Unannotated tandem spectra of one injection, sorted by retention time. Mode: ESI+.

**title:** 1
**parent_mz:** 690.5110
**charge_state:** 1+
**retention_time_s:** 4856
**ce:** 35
m/z	intensità
549.441	100.0
672.286	9.4
497.293	4.3
550.165	3.7
489.251	2.7
601.901	2.5

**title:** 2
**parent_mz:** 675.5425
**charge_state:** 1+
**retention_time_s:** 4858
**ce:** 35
m/z	intensità
658.658	100.0
535.644	49.6
532.770	39.5
657.968	24.8
588.494	24.6
622.439	23.3
541.110	15.7
426.521	15.5
548.159	13.8
539.997	13.1

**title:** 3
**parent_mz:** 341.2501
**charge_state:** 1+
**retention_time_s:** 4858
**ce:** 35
m/z	intensità
323.253	100.0
247.232	4.5

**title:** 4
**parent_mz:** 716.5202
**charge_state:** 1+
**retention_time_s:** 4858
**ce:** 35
m/z	intensità
575.484	100.0
574.423	12.8
698.984	6.3
573.034	3.1
697.834	2.8

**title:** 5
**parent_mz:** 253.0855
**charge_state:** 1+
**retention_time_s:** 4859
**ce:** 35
m/z	intensità
150.929	100.0
235.154	92.1
225.182	35.1
237.976	23.9
197.171	19.6
207.040	13.3
129.011	11.1
151.923	9.2
138.980	8.4
208.238	7.1

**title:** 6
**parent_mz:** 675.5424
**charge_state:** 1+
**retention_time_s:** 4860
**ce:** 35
m/z	intensità
658.590	100.0
617.335	50.6
643.646	46.9
657.549	31.1
640.062	29.0
659.623	20.7
392.192	15.4
433.149	14.9
573.738	13.5
258.185	9.8

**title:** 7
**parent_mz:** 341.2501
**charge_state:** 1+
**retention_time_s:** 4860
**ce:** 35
m/z	intensità
323.277	100.0
247.307	6.2
305.313	4.8
217.106	2.4
245.247	2.0

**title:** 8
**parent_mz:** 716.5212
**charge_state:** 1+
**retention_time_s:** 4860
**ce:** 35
m/z	intensità
575.561	100.0
574.812	22.7
460.493	3.8
661.335	3.7
656.048	3.6
595.072	3.6
455.459	3.4
671.570	3.2
699.386	2.1
380.390	2.1

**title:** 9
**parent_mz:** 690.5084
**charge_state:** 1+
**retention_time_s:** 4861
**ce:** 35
m/z	intensità
549.544	100.0
672.804	2.6
383.990	2.1

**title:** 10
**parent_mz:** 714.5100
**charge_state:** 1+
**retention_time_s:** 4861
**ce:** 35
m/z	intensità
573.554	100.0
683.368	7.2
696.702	4.6
574.369	3.6
350.426	3.3
364.251	2.2
377.267	2.1

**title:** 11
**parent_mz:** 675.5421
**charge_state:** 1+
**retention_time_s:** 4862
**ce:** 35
m/z	intensità
657.525	100.0
611.450	16.5
495.287	12.0
321.368	8.8
528.432	6.8
533.752	6.6
608.398	6.2
583.455	5.9
621.128	5.3
639.095	4.5

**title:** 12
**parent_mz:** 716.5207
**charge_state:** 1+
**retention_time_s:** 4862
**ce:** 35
m/z	intensità
575.460	100.0
476.316	10.7
276.172	7.5
527.313	7.5
699.301	6.7
614.525	6.0
302.031	3.9
353.364	2.3

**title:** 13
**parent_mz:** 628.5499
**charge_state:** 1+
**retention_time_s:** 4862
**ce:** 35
m/z	intensità
524.560	100.0
523.455	89.4
355.247	85.4
356.386	66.5
383.367	57.4
384.340	46.9
327.243	8.9
328.299	4.6
563.828	4.0
589.970	3.9

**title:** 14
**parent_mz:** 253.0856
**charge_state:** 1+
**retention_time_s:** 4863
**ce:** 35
m/z	intensità
235.159	100.0
151.075	91.9
240.777	26.2
166.981	18.8
179.791	17.2
195.047	14.9
237.976	11.1
196.977	9.1
207.017	8.9
174.915	7.6

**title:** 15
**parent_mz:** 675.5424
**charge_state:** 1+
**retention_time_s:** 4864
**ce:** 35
m/z	intensità
657.462	100.0
534.438	12.1
365.310	5.6
579.294	5.5
607.819	4.9
337.671	4.6
615.245	4.3
471.325	3.2
364.300	2.8
233.057	2.6

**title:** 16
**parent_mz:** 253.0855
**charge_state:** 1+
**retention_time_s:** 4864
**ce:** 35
m/z	intensità
150.975	100.0
235.026	99.7
225.159	31.4
197.024	18.0
168.972	17.0
193.234	15.2
174.984	13.6
210.834	11.4
246.937	11.2
240.747	10.8

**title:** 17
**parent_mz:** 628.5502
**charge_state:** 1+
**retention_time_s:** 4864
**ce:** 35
m/z	intensità
524.602	100.0
356.431	62.6
355.326	52.9
523.510	40.0
384.325	24.4
383.338	21.5
438.072	5.1
298.252	4.0
211.009	3.9
412.657	3.4

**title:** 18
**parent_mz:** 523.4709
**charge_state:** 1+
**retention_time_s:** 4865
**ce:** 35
m/z	intensità
491.700	100.0
365.308	56.2
239.040	48.7
414.050	38.1
503.075	36.2
385.369	32.1
481.445	31.3
505.491	16.4
183.940	11.1

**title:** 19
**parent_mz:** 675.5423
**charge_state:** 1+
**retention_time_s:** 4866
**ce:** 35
m/z	intensità
657.632	100.0
654.304	27.7
666.501	15.3
207.219	10.5
336.195	10.1
533.735	7.8
285.039	7.4
491.515	6.8
515.298	5.9
612.232	5.9

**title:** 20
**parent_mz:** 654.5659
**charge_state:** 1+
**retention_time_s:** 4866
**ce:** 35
m/z	intensità
549.486	100.0
355.331	83.1
409.430	54.0
381.412	19.6
637.263	16.7
383.277	12.9
411.363	4.7
521.554	3.5
474.402	3.2
636.273	2.5

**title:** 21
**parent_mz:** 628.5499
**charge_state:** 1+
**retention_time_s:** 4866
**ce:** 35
m/z	intensità
524.578	100.0
356.380	70.6
355.271	41.5
523.345	35.3
383.442	29.5
496.582	11.0
379.172	9.9
585.569	6.3
591.173	5.6
398.838	5.2

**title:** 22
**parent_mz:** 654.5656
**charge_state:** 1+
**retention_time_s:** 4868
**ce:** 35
m/z	intensità
355.342	100.0
549.566	80.9
409.375	34.2
637.561	21.8
636.331	13.4
381.367	12.7
383.266	12.7
325.278	2.7
518.286	2.4
521.648	2.2

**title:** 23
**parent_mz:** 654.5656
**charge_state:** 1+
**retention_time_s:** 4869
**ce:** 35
m/z	intensità
550.532	100.0
356.358	68.0
355.398	58.6
549.816	29.9
410.354	28.5
638.633	25.5
383.388	20.3
409.376	18.4
384.375	17.4
551.159	13.3

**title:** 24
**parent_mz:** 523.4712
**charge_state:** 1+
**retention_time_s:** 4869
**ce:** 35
m/z	intensità
505.314	100.0
506.258	59.0
210.974	38.8
439.003	32.6
383.162	25.2
182.985	22.4
487.191	21.5
194.979	19.4
342.280	19.4
333.372	18.8

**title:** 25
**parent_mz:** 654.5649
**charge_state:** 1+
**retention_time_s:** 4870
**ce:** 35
m/z	intensità
549.486	100.0
355.313	96.1
409.402	63.1
637.518	22.2
636.538	19.3
383.443	15.8
381.446	15.4
521.613	3.1
618.268	2.6
285.296	2.1

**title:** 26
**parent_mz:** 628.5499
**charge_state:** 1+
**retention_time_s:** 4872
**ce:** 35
m/z	intensità
523.517	100.0
355.337	71.8
383.280	50.6
327.361	6.1
611.194	4.6
411.412	3.2
566.747	2.6

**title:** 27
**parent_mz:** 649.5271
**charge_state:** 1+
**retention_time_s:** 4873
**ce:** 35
m/z	intensità
184.074	100.0
631.496	38.7
590.998	14.8
491.559	14.3
292.253	13.9
605.265	12.7
611.398	9.5
640.157	9.1
589.837	8.3
239.236	7.5

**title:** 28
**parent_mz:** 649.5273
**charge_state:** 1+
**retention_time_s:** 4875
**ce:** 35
m/z	intensità
183.939	100.0
627.981	52.5
350.319	34.9
631.201	32.8
542.358	23.6
591.476	22.8
563.591	20.2
631.928	18.2
481.832	15.6
366.077	14.8

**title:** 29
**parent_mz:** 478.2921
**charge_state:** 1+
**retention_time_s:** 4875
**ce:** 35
m/z	intensità
460.293	100.0
337.297	84.4
417.231	6.4
263.247	2.2

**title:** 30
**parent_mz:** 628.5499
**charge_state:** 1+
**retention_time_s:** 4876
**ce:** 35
m/z	intensità
523.527	100.0
355.407	81.6
383.336	60.4
327.401	8.8
411.465	5.6
475.362	2.6
553.634	2.3
610.314	2.3

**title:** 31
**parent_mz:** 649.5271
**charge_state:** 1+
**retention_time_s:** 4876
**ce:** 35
m/z	intensità
184.132	100.0
631.597	86.4
210.903	25.7
536.660	20.2
336.346	17.5
508.968	13.6
635.789	13.3
351.364	12.2
411.145	10.8
476.338	9.2

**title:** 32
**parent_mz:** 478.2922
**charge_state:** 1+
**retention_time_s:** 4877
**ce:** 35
m/z	intensità
460.198	100.0
337.345	86.0
417.149	8.8
469.374	5.4
263.188	3.4
461.129	2.8
245.220	2.7
295.183	2.5

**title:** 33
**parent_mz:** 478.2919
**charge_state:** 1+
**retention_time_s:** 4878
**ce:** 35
m/z	intensità
337.322	100.0
460.206	99.9
417.214	5.2
461.241	3.9
263.235	3.1
472.549	2.5

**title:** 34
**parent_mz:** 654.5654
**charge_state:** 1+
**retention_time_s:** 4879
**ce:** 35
m/z	intensità
550.467	100.0
355.301	54.8
356.365	53.1
638.483	44.6
410.465	36.1
637.332	23.7
549.397	21.4
384.365	13.5
381.292	13.3
382.348	6.7

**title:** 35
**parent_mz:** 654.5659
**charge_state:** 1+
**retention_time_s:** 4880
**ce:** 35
m/z	intensità
550.675	100.0
356.349	60.2
355.153	41.9
382.402	34.4
494.656	30.5
549.461	22.5
409.333	19.7
443.505	5.8
410.320	5.3
383.304	4.3

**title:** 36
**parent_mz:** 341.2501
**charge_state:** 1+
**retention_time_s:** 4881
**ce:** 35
m/z	intensità
325.294	100.0
307.312	6.5

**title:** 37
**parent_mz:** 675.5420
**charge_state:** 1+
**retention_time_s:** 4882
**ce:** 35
m/z	intensità
657.910	100.0
658.678	78.9
535.607	66.3
643.278	37.9
641.506	35.1
411.147	30.5
659.875	25.2
370.657	25.0
499.563	19.5
645.634	15.1

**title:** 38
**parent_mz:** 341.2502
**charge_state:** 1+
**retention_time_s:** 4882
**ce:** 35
m/z	intensità
323.328	100.0
247.264	3.5
305.344	2.8
147.059	2.1

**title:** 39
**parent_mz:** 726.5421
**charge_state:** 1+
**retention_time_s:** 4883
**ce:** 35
m/z	intensità
390.373	100.0
585.623	23.4
337.385	22.1
388.285	10.0
365.450	8.1
708.426	6.5
292.361	6.0
549.505	4.5
363.872	3.4
707.496	2.1

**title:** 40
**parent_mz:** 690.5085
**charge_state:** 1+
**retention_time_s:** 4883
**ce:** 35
m/z	intensità
549.513	100.0
672.391	4.6
646.462	3.7
547.433	2.8
365.074	2.2
534.722	2.0

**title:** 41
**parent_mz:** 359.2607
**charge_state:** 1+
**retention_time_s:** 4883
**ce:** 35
m/z	intensità
341.320	100.0
251.190	14.1
265.333	10.5
201.018	3.3
228.110	3.1

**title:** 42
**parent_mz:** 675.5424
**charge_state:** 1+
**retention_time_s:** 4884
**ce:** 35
m/z	intensità
535.653	100.0
658.625	97.2
657.998	38.2
337.322	34.3
657.389	34.0
515.290	25.3
464.103	21.2
645.192	21.0
535.048	19.3
379.364	18.4

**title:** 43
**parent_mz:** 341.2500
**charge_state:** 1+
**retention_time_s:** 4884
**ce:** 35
m/z	intensità
323.342	100.0

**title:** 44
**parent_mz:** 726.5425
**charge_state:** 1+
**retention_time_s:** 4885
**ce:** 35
m/z	intensità
390.360	100.0
337.320	17.9
364.231	12.8
708.662	8.0
585.387	8.0
388.353	6.9
365.249	5.4
549.609	4.7
366.375	3.9
292.341	3.3

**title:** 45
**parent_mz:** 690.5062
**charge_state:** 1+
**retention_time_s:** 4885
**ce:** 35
m/z	intensità
549.526	100.0
646.874	3.1

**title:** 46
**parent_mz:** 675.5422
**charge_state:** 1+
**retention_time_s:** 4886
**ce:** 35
m/z	intensità
657.427	100.0
406.331	9.3
447.087	8.5
631.622	8.0
362.284	7.6
387.666	7.3
570.352	7.3
502.386	7.1
417.745	6.8
658.471	6.6

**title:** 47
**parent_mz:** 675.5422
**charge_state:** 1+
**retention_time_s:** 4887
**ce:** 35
m/z	intensità
658.350	100.0
535.637	27.7
657.319	23.6
425.735	22.1
659.011	21.8
401.431	20.1
594.310	12.2
579.117	11.2
615.275	9.9
648.160	8.9

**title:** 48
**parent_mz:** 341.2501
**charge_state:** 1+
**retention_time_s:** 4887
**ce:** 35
m/z	intensità
323.306	100.0
247.257	8.4
305.252	4.9
217.125	2.7
245.272	2.6
149.125	2.3

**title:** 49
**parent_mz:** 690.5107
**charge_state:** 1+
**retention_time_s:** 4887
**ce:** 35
m/z	intensità
549.536	100.0

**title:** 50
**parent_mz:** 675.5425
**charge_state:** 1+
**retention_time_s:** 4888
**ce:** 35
m/z	intensità
657.527	100.0
453.173	68.7
264.315	18.7
601.203	16.0
587.383	15.8
374.402	5.6

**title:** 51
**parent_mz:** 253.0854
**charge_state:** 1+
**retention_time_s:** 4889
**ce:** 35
m/z	intensità
235.070	100.0
150.941	31.7
126.995	16.9
109.137	15.2
238.043	12.6
145.060	10.6
152.066	7.6
224.251	5.2
182.893	3.8
217.088	2.7

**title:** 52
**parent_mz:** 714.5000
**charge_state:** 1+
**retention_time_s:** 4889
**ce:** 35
m/z	intensità
573.582	100.0
364.298	4.4
389.405	3.3
696.151	2.6
351.291	2.6
319.385	2.5

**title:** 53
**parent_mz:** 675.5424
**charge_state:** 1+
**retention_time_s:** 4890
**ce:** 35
m/z	intensità
657.493	100.0
499.599	11.8
353.365	6.0
334.063	5.3
571.615	4.9
599.303	4.5
598.574	4.2
492.281	4.0
640.245	3.4
365.226	3.4

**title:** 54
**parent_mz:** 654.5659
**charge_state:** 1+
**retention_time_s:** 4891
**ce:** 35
m/z	intensità
549.548	100.0
355.380	87.5
409.491	38.8
381.360	21.9
383.371	12.3
637.621	11.9
636.977	9.0
521.492	3.6
619.731	2.7
338.365	2.2

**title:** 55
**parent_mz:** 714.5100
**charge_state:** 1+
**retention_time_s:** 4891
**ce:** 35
m/z	intensità
573.517	100.0
351.271	6.9
497.405	6.8
598.487	5.3
651.953	3.3
579.216	2.8
674.221	2.8
684.398	2.4
696.496	2.3
523.902	2.1

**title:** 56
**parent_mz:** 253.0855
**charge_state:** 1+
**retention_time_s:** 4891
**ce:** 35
m/z	intensità
235.185	100.0
150.977	91.3
217.235	26.9
253.083	23.7
225.174	21.4
226.173	13.3
127.005	11.8
155.097	11.2
241.993	10.9
109.038	8.8

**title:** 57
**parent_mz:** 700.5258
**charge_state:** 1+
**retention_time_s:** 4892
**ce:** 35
m/z	intensità
364.301	100.0
337.385	18.9
682.506	10.2
683.317	4.7
559.399	3.2

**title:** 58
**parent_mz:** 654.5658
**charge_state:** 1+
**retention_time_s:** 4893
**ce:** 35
m/z	intensità
549.574	100.0
355.307	96.0
409.455	50.2
637.558	30.4
383.338	17.5
381.335	15.8
636.567	15.3
521.349	5.4
596.089	3.5
563.945	3.2

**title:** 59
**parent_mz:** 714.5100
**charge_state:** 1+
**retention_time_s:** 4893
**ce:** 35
m/z	intensità
573.512	100.0
696.615	6.8
350.195	4.6
351.248	3.6
667.967	2.8
396.303	2.6
597.494	2.2
364.284	2.1

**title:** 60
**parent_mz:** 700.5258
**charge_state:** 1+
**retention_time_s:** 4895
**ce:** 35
m/z	intensità
364.285	100.0
337.358	27.2
682.519	12.4
683.397	3.5
559.321	2.4

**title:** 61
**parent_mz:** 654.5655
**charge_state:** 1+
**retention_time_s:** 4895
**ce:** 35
m/z	intensità
355.394	100.0
549.548	82.3
409.404	39.0
383.289	18.4
637.016	17.8
381.333	14.5
619.253	12.2
521.440	7.3
637.714	6.4
321.690	5.5

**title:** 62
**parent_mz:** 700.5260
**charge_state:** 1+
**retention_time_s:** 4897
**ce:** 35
m/z	intensità
364.362	100.0
337.367	17.6
266.091	12.1
559.506	5.9
682.520	4.6
530.467	3.5
653.852	3.0
573.580	2.2

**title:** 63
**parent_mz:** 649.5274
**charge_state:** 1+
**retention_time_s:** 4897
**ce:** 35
m/z	intensità
183.952	100.0
631.252	91.8
579.217	58.9
583.647	54.7
427.229	33.6
503.818	22.9
507.861	17.8
544.932	16.2

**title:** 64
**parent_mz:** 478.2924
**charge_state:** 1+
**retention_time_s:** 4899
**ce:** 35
m/z	intensità
460.227	100.0
337.399	59.2
417.222	5.6
461.389	2.6

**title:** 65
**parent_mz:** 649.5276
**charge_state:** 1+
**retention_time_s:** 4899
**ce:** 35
m/z	intensità
183.958	100.0
451.096	72.6
508.542	71.6
635.075	55.0
632.416	39.2
356.310	32.2
395.681	31.3
625.301	29.8
542.735	27.7
455.724	24.7

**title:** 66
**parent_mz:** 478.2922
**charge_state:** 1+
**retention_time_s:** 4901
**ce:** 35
m/z	intensità
460.271	100.0
337.380	86.3
263.007	2.8
417.054	2.5

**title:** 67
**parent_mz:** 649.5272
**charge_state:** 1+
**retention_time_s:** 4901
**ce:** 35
m/z	intensità
184.111	100.0
526.345	19.7
631.649	19.3
614.665	11.1
387.035	10.9
591.237	9.8
497.579	9.2
508.777	8.4
608.249	7.2
436.955	5.6

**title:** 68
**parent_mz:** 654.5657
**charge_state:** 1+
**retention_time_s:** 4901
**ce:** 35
m/z	intensità
550.574	100.0
355.378	68.9
356.310	60.8
549.476	41.2
410.501	39.3
638.487	36.0
409.349	25.3
637.493	17.5
383.404	13.3
381.430	10.9

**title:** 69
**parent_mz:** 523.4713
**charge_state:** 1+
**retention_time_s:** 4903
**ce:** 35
m/z	intensità
505.324	100.0
239.043	74.5
435.339	33.3
210.944	29.8
191.160	27.2
389.085	22.6
338.212	18.4
463.435	18.4
482.516	16.3
445.104	14.3

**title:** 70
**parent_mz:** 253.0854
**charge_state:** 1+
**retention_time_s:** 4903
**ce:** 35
m/z	intensità
235.235	100.0
150.975	68.7
217.101	31.6
237.770	24.5
197.050	21.7
225.233	18.0
209.110	12.3
164.945	10.1
166.146	6.7
193.008	5.6

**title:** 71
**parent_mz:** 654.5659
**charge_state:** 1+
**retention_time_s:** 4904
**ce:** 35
m/z	intensità
550.583	100.0
355.336	57.1
356.394	41.7
638.641	28.2
549.319	27.1
383.299	23.1
637.647	18.5
382.356	14.3
620.287	11.6
418.327	10.7

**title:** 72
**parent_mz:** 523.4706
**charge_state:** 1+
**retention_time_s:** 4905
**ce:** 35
m/z	intensità
505.180	100.0
239.204	75.9
164.976	54.1
383.222	47.3
227.245	19.9
296.844	17.7
451.127	17.2
487.582	12.8
433.478	12.4
225.052	11.7

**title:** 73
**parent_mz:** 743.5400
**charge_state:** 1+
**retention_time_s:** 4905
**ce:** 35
m/z	intensità
602.532	100.0
601.618	81.2
725.687	33.1
600.451	7.8
430.926	4.8
493.475	3.1

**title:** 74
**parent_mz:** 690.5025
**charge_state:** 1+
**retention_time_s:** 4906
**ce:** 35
m/z	intensità
549.446	100.0
647.510	2.1
601.715	2.1
509.797	2.0

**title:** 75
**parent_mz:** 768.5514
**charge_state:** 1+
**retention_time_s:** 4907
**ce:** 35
m/z	intensità
627.671	100.0
626.992	31.8
588.200	5.4
625.501	4.9
608.754	4.0
747.546	3.9
529.483	2.6
755.880	2.6
725.335	2.4
716.127	2.2

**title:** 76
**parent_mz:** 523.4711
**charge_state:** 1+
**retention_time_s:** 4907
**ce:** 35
m/z	intensità
505.201	100.0
239.074	68.6
211.017	64.2
482.258	44.7
479.481	37.5
506.237	30.8
424.341	29.8
351.368	28.6
464.140	28.4
356.345	26.1

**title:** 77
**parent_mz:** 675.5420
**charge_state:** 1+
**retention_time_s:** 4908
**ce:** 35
m/z	intensità
658.451	100.0
535.505	51.3
657.549	37.1
563.758	23.9
513.695	19.6
609.051	18.0
337.154	14.1
644.194	10.9
416.998	10.8
515.416	10.6

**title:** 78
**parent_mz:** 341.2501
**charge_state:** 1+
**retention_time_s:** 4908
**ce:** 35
m/z	intensità
323.266	100.0
135.053	3.0
299.367	2.3
210.760	2.0
147.003	2.0

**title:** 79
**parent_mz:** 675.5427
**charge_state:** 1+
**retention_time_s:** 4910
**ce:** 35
m/z	intensità
658.504	100.0
657.494	87.6
535.664	49.3
640.982	25.5
635.696	19.3
631.359	17.7
415.352	15.0
297.173	13.9
659.310	13.7
387.995	13.4

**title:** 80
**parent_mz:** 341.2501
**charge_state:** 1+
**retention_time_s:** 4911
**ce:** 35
m/z	intensità
323.354	100.0
247.307	4.0
217.082	3.2
146.975	2.8
148.943	2.3
231.040	2.1

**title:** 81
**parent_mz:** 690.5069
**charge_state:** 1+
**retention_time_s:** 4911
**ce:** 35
m/z	intensità
549.400	100.0
673.410	5.1
279.336	4.9
550.048	4.6
672.607	4.0
593.547	3.1
576.825	3.0
603.692	2.1

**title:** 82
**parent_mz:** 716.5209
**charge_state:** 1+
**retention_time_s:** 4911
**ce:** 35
m/z	intensità
575.526	100.0
574.597	21.1
699.630	10.4
698.764	6.0
595.058	2.5
573.646	2.4
697.346	2.2
611.049	2.1

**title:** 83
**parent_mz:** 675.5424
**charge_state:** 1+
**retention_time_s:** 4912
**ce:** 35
m/z	intensità
657.549	100.0
474.461	28.5
631.457	19.6
666.494	16.2
338.393	14.5
601.408	11.6
392.214	9.9
379.431	8.8
524.455	8.7
640.148	8.3

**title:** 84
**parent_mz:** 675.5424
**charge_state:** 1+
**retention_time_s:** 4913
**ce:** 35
m/z	intensità
658.583	100.0
535.565	58.6
659.474	40.3
634.582	31.5
657.237	28.4
563.099	25.1
447.194	22.1
488.594	21.2
616.799	17.7
526.078	17.5

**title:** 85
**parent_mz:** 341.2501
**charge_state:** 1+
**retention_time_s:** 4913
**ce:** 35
m/z	intensità
323.290	100.0
247.220	4.6
174.942	3.0

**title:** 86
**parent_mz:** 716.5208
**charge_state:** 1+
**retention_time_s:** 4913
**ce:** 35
m/z	intensità
575.606	100.0
574.253	10.3
699.251	6.7
595.256	2.3

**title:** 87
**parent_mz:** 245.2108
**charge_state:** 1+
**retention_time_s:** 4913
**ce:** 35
m/z	intensità
227.035	100.0
217.063	66.6
120.028	41.0
231.038	35.0
228.274	19.6
189.197	17.5
95.071	14.0
209.134	14.0
86.054	11.0
70.011	6.4

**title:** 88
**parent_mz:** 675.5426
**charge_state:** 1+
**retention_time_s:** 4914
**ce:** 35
m/z	intensità
657.516	100.0
589.978	17.6
492.448	14.2
377.220	13.9
598.964	13.6
207.025	9.6
613.690	9.1
581.270	9.0
554.699	6.3
383.660	6.0

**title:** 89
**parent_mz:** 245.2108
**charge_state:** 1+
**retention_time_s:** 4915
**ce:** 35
m/z	intensità
217.138	100.0
227.110	69.0
120.072	60.3
85.924	27.0
199.069	19.8
180.875	18.1
78.901	15.5
150.956	11.7
200.199	11.4
132.117	9.2

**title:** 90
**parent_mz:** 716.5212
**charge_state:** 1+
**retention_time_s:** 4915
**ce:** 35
m/z	intensità
575.664	100.0
574.950	47.9
699.455	6.0
365.290	5.1
613.887	4.7
573.683	4.2
211.220	3.8
551.246	3.4
493.233	3.3
496.941	2.8

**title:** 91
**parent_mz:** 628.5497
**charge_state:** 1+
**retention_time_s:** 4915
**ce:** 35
m/z	intensità
524.638	100.0
355.352	90.0
356.402	56.2
523.625	54.8
383.336	39.7
384.340	39.5
611.281	5.6
592.144	5.0
475.193	4.1
425.113	3.7

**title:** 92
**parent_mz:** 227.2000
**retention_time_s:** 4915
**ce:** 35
m/z	intensità
209.119	100.0
191.100	44.9
157.010	4.6
171.079	4.0
143.127	3.0
153.154	2.3

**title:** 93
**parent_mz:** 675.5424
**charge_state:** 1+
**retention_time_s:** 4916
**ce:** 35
m/z	intensità
657.439	100.0
593.442	11.2
454.903	11.1
561.761	9.4
604.449	9.3
598.372	8.9
431.460	8.2
433.456	7.1
590.497	6.6
639.125	6.6

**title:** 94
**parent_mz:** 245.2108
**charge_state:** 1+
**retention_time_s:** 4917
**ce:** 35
m/z	intensità
227.128	100.0
217.003	84.7
120.002	57.9
228.121	39.8
86.083	20.3
131.974	15.6
201.159	12.1
200.056	11.7
185.117	7.6
175.176	6.9

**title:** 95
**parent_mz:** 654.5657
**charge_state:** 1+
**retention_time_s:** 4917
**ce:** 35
m/z	intensità
355.323	100.0
549.563	85.4
409.424	47.6
637.359	22.0
383.372	17.7
381.347	9.0
467.430	3.1
605.668	2.8
637.963	2.2
521.713	2.2

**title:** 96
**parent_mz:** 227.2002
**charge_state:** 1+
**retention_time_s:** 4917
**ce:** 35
m/z	intensità
209.106	100.0
191.126	40.8
157.122	6.0
171.048	5.3
143.044	3.1
94.979	2.3
135.145	2.3

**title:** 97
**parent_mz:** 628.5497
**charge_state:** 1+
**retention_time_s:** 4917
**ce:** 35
m/z	intensità
524.575	100.0
355.297	55.3
383.344	51.8
523.521	49.8
356.389	44.3
384.474	23.0
475.169	5.5
611.094	5.0
411.395	4.5
328.057	3.9

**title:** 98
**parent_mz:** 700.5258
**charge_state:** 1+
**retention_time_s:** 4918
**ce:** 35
m/z	intensità
364.294	100.0
337.363	19.7
682.676	11.1
266.275	8.3

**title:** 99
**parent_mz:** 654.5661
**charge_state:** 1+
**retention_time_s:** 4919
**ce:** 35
m/z	intensità
549.507	100.0
355.393	97.8
409.283	46.8
637.341	23.1
383.433	15.1
521.467	6.6
381.679	5.9
603.526	5.5
638.121	3.5
619.759	2.6

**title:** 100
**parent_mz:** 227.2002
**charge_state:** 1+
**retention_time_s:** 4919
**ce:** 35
m/z	intensità
209.150	100.0
191.188	36.3
170.981	5.4
143.096	4.2
156.990	4.1
128.983	3.3
135.041	2.1

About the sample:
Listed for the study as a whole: food metagenome, blank sample
Acquired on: LTQ-FT (Thermo Fisher Scientific)
This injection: food: Cheeses (processed); organism: food metagenome
Title: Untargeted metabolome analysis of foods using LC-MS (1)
